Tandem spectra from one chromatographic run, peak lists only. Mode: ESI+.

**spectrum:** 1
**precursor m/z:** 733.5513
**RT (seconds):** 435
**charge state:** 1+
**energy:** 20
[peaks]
59.061(10000)

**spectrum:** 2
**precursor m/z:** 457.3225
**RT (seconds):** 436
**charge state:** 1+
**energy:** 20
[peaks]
59.061(10000)
325.195(911)
128.952(626)
296.290(587)
188.966(513)
410.773(485)
95.082(402)

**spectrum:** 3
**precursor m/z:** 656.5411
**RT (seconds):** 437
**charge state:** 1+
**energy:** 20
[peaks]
59.060(10000)
60.062(786)
340.288(466)
97.100(410)

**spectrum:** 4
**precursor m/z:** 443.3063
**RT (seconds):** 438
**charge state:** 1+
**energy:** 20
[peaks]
59.061(10000)
83.050(696)
81.069(551)

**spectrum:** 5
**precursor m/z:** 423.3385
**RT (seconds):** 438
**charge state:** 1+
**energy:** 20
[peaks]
59.061(10000)
127.074(428)

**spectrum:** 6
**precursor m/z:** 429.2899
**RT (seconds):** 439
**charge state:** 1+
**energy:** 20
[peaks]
59.060(10000)
60.057(990)
279.253(432)
311.296(431)
111.043(402)

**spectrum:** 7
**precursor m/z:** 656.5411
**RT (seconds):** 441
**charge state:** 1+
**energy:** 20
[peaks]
59.061(10000)

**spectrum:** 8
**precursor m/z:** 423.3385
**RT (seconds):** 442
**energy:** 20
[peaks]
59.061(10000)
167.995(493)
310.309(422)

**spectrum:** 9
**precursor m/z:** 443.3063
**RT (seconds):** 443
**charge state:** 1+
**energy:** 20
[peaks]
59.060(10000)
119.084(630)

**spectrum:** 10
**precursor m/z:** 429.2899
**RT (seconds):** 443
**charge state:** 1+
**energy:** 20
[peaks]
59.061(10000)
311.292(528)
207.099(414)

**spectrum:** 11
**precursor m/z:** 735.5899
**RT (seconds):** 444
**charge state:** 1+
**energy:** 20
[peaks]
59.061(10000)
550.756(423)

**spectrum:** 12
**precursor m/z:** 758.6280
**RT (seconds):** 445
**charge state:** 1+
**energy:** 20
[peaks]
59.061(10000)
682.561(1102)

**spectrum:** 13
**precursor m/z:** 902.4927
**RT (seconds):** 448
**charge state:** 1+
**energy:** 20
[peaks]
902.488(10000)
758.574(1422)
184.073(837)
815.452(757)
827.232(712)
148.932(651)
673.823(335)
505.230(305)
684.515(296)
861.915(193)
433.235(191)
771.254(184)
884.633(133)
784.186(131)
826.253(105)
749.546(101)

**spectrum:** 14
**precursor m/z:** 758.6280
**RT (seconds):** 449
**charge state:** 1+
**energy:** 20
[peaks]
59.061(10000)
682.569(2808)
683.569(1282)
467.000(609)

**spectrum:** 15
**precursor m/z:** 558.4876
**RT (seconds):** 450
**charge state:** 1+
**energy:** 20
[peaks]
558.482(10000)
59.060(5005)
46.038(1869)
177.113(1241)
187.032(942)
344.952(919)
60.065(833)
338.974(602)
524.275(600)
500.265(534)
117.093(444)
371.228(253)

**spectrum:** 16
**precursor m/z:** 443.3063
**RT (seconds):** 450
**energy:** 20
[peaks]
59.061(10000)
116.079(1098)
247.008(941)
117.090(917)
258.981(876)
425.314(800)

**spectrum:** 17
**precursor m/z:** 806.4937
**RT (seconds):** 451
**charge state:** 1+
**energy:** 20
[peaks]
184.073(10000)
806.491(761)

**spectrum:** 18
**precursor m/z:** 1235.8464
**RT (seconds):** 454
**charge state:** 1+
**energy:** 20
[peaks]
59.060(10000)
1235.844(9424)
755.542(859)
994.187(753)
1226.381(698)
966.748(639)
1162.368(492)

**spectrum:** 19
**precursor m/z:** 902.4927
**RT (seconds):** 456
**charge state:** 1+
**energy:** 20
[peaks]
902.487(10000)
758.568(3977)
184.074(2639)
544.338(955)
751.172(873)
815.448(732)
696.462(643)
737.817(566)
876.339(555)
647.407(464)
59.062(437)
826.422(330)
884.679(316)
772.578(304)
759.562(274)
798.531(256)
239.154(202)

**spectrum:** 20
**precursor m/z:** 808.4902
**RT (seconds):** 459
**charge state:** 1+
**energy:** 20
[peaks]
808.485(10000)
262.252(1094)
754.540(1070)
721.470(541)
265.256(532)
720.452(438)
516.970(306)
184.076(260)
264.271(248)
496.840(228)
670.823(205)

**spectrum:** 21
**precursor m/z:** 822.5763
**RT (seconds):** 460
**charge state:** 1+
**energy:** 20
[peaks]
623.503(10000)
59.061(8521)
764.522(3916)
624.503(2866)
88.049(2059)
220.037(1630)
190.169(1544)
146.983(1389)
136.961(1249)
670.441(844)
722.488(788)
762.811(745)
627.111(684)
539.967(583)
662.012(440)

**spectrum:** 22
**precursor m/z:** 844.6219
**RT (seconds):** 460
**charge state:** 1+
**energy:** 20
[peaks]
59.061(10000)
844.621(1672)
242.091(599)
826.664(516)
682.467(460)

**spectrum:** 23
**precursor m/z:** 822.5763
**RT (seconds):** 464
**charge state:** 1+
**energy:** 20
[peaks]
59.061(10000)
623.499(5034)
764.529(2566)
624.508(2334)
546.335(1960)
711.978(1071)
227.195(814)
772.491(757)
754.539(616)
64.979(614)
735.432(545)
142.123(453)
822.581(450)
276.977(443)

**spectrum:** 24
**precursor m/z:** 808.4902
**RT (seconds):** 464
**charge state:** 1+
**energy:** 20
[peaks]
808.486(10000)
586.452(1173)
113.056(881)
184.075(867)
206.019(861)
475.331(705)
487.221(561)
493.253(542)
464.315(541)
723.497(519)
251.274(497)
387.285(416)
692.560(380)
698.850(377)
126.088(343)
770.444(289)
352.258(257)
60.063(248)
691.508(217)

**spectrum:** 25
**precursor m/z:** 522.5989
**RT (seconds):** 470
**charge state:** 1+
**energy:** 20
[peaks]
522.598(10000)
59.061(1548)
358.889(518)
190.944(508)
390.929(431)
171.003(416)
284.878(367)
359.105(323)
326.315(208)

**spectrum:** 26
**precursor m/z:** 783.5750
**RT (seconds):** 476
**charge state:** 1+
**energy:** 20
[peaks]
184.073(10000)
783.572(8218)
185.077(931)
392.294(782)
578.432(725)
697.474(618)
479.333(413)

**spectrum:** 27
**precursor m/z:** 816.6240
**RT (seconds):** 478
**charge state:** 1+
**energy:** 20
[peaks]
758.569(10000)
184.073(3132)
759.576(1936)
734.486(759)
499.977(466)
82.948(440)

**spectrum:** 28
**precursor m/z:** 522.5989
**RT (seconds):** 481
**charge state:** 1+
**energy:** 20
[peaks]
522.598(10000)
192.106(833)
270.313(528)
505.300(368)
167.031(303)
59.062(284)
340.271(261)

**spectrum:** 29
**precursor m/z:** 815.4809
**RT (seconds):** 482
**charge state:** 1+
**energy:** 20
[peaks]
733.475(10000)
758.569(6079)
815.477(3157)
59.059(1897)
127.093(1550)
491.210(1136)
438.928(874)
675.541(745)
765.829(731)
661.895(696)
812.294(637)
734.479(620)
579.868(527)
495.241(403)

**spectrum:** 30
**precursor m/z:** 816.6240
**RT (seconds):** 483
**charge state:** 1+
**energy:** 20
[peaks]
758.567(10000)
184.073(3311)
734.474(2177)
759.573(1489)
758.893(518)

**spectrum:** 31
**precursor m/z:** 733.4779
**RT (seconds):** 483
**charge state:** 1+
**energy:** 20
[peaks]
733.475(10000)
184.073(3818)
313.270(382)
124.936(362)
75.045(345)
513.091(272)
185.073(260)
459.281(256)
455.256(188)
327.226(188)
537.530(186)

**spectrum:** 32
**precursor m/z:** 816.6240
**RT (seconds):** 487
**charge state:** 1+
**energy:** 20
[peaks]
758.568(10000)
184.073(2450)
759.579(945)
525.144(751)
734.479(592)
630.571(476)
735.487(405)

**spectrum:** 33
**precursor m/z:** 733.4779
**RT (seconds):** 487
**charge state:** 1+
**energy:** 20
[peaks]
733.475(10000)
184.074(7422)
604.536(4041)
185.074(2118)
190.942(1420)
76.999(1150)
431.099(822)
644.924(612)
111.046(500)
605.537(339)
59.062(334)
327.230(323)
579.464(311)

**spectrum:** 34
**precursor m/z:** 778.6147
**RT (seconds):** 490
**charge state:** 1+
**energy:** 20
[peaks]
778.613(10000)
720.554(5918)
728.312(1416)
553.948(1149)
317.706(1090)
45.032(1068)
400.894(891)
185.078(872)
184.072(631)
539.164(615)
721.453(501)
720.846(451)
637.558(403)
532.802(330)
59.059(244)

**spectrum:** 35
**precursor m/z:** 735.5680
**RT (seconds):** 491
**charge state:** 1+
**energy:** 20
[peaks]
59.061(10000)
313.274(2081)
245.059(1305)
606.548(1192)
184.071(644)
604.537(484)
323.258(463)

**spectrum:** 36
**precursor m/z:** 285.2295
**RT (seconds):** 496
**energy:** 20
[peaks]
59.061(10000)
76.996(2236)
64.976(1625)
90.065(1063)
160.034(508)
58.080(400)

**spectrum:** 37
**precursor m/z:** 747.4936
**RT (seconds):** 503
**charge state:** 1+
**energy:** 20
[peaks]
184.072(10000)
747.490(4856)
59.061(1249)
230.951(525)
185.073(450)
86.095(408)

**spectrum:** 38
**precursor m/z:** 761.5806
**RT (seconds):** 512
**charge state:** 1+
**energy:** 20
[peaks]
59.060(10000)
577.519(2693)
363.295(860)
508.862(480)
133.084(454)

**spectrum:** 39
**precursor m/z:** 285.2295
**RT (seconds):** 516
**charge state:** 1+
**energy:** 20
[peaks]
59.061(10000)
76.996(1183)
88.114(923)

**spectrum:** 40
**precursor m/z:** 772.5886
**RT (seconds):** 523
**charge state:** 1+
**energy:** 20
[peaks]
184.073(10000)
772.586(3477)
730.480(779)
59.257(600)

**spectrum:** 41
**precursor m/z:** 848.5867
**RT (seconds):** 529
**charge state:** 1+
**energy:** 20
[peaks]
766.578(10000)
767.581(2620)
788.558(2446)
709.559(1232)
789.568(932)
762.811(901)
455.340(714)
675.857(649)
595.383(623)
506.315(620)
177.158(599)

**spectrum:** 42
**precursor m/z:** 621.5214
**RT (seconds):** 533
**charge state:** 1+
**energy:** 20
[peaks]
59.061(10000)
120.988(1008)
311.288(727)
133.084(659)

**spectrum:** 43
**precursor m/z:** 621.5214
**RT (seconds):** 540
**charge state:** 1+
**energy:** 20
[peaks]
59.061(10000)
133.088(1388)

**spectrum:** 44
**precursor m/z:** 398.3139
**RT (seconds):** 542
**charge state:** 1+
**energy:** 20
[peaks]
59.060(10000)
340.260(3325)
64.978(2184)
322.252(2064)
67.054(847)
227.174(784)
134.104(589)
92.972(483)

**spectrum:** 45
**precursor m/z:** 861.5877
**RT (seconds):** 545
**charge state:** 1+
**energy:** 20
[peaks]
795.576(10000)
796.577(5806)
753.587(5645)
775.567(3337)
756.449(2974)
672.471(2922)
841.575(2612)
754.583(1914)
559.289(1537)
477.303(1525)
674.465(1478)
734.497(1459)
660.161(1438)
842.569(904)
694.518(860)
653.960(662)
146.983(641)
609.186(543)
759.454(541)
758.439(494)
773.776(493)

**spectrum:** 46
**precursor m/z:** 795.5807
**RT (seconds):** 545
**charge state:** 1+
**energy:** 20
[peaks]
737.577(10000)
184.073(2954)
672.472(1582)
736.573(1410)
795.571(1348)
185.077(1215)
186.077(997)
59.062(840)
754.596(561)
753.580(499)
738.588(484)
211.202(452)

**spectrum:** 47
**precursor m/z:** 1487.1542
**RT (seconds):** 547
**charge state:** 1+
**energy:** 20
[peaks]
1487.151(10000)
1389.370(789)
753.595(703)
756.546(490)
1458.877(472)
694.512(449)
1412.385(398)
1476.752(350)
1415.378(331)
1431.115(248)
1427.542(238)
571.541(182)
1264.958(180)
1485.168(166)
1278.469(157)
1471.851(141)
698.488(120)
1466.201(100)

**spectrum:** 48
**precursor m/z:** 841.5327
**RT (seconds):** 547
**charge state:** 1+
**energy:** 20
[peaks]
756.551(10000)
841.532(5117)
67.055(1648)
721.467(672)
630.222(611)
757.555(545)
784.570(530)
697.474(508)
184.072(466)
759.572(447)

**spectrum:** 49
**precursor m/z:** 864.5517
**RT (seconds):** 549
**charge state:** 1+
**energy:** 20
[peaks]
798.539(10000)
844.540(2302)
799.541(1520)
756.556(1067)
740.464(589)
757.552(556)
739.499(526)
59.062(492)
697.481(476)
56.050(451)

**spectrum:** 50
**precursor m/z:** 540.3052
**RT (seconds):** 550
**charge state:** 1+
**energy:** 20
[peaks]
437.203(10000)
89.059(628)
198.977(601)
45.033(462)
239.148(428)

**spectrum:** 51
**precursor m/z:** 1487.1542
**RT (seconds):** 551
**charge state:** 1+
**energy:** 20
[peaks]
1487.152(10000)
756.557(1199)
1473.555(748)
757.552(656)
1419.134(548)
1312.790(493)
1448.855(473)
1464.751(445)
754.596(442)
753.592(391)
1466.777(361)
86.096(359)
758.557(292)
1413.277(217)
1444.229(184)
1470.758(184)
104.114(175)
1404.762(129)
841.506(116)
1435.761(92)
1383.402(92)
1446.754(92)

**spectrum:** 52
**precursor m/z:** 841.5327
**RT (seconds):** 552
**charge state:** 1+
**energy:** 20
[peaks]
756.553(10000)
841.532(6382)
656.571(950)
759.559(908)
757.555(772)
161.114(690)
784.589(471)
104.107(460)
756.835(451)
573.501(446)
697.474(437)

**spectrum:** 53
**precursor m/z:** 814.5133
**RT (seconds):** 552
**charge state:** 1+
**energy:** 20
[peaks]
756.551(10000)
814.511(8481)
629.551(4783)
697.476(2086)
757.571(1172)
754.585(1110)
757.552(786)
478.318(743)
573.492(735)
184.072(687)
672.475(623)
753.606(599)
711.248(499)

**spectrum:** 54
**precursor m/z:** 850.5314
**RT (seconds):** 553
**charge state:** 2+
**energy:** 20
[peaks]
756.550(10000)
840.524(6104)
841.536(2404)
757.560(1921)
768.563(1647)
697.470(1624)
796.578(1584)
798.543(1368)
779.425(1318)
734.572(1298)
753.591(1257)
551.515(1050)
799.024(966)
842.539(944)
572.528(883)
755.573(826)
758.560(787)
762.446(762)
800.546(707)
574.417(639)
146.975(591)
944.524(562)

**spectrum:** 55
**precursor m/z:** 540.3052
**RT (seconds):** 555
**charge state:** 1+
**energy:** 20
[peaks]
437.203(10000)
59.061(1138)
133.085(755)
327.201(689)
438.208(522)

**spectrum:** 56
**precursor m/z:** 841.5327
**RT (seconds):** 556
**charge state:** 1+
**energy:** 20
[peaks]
756.549(10000)
656.566(5415)
841.529(5337)
697.475(2452)
757.548(2047)
756.421(1142)
758.550(850)
759.569(745)
359.311(654)
184.071(543)
784.595(434)
126.090(415)

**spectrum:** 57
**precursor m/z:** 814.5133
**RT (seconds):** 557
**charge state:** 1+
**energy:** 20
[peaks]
814.506(10000)
756.554(3516)
146.981(2720)
757.550(2502)
617.511(1943)
629.550(1869)
530.289(1621)
239.238(1611)
341.309(1284)
127.121(1147)
738.582(1123)
652.618(716)
86.099(677)
697.472(562)
376.283(401)
380.031(297)
641.739(219)

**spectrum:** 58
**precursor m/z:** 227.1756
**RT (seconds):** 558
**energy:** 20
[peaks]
100.113(10000)
209.166(1962)
149.106(1061)
69.070(1044)

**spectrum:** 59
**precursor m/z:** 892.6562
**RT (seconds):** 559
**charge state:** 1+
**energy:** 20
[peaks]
834.602(10000)
184.072(3188)
835.605(1553)
756.559(614)

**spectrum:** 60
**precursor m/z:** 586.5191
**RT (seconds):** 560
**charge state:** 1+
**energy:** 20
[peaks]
586.516(10000)
59.060(544)
133.084(447)
449.389(249)
583.006(108)
89.062(85)

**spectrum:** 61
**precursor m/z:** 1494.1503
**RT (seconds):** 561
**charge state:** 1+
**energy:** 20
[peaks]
1494.142(10000)
184.072(1401)
756.545(496)
782.564(396)
1462.790(328)
783.563(264)
1138.003(264)
734.572(155)
1475.835(88)
760.590(86)
1489.448(79)

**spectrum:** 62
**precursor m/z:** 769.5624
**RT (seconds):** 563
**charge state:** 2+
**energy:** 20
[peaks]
756.553(10000)
782.568(8931)
783.569(8013)
757.555(6655)
697.466(2396)
723.495(2383)
769.567(1937)
600.510(1926)
551.491(1578)
146.979(1510)
599.490(1287)
162.954(1281)
698.482(1279)
89.059(1193)
629.544(1025)
710.487(834)
724.505(707)
573.481(557)
495.359(533)
590.566(484)
784.576(461)
784.528(450)

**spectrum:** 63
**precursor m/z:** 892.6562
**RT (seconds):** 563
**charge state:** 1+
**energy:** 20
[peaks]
834.601(10000)
184.072(2756)
835.604(1893)
826.564(540)

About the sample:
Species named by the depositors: Mesocricetus auratus
Mass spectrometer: Agilent 6545 QTOF
This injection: chromatography: Reversed phase; Agilent InfinityLab Poroshell 120 EC-C18 (100 x 3mm,2.7um); material: Brain
Project: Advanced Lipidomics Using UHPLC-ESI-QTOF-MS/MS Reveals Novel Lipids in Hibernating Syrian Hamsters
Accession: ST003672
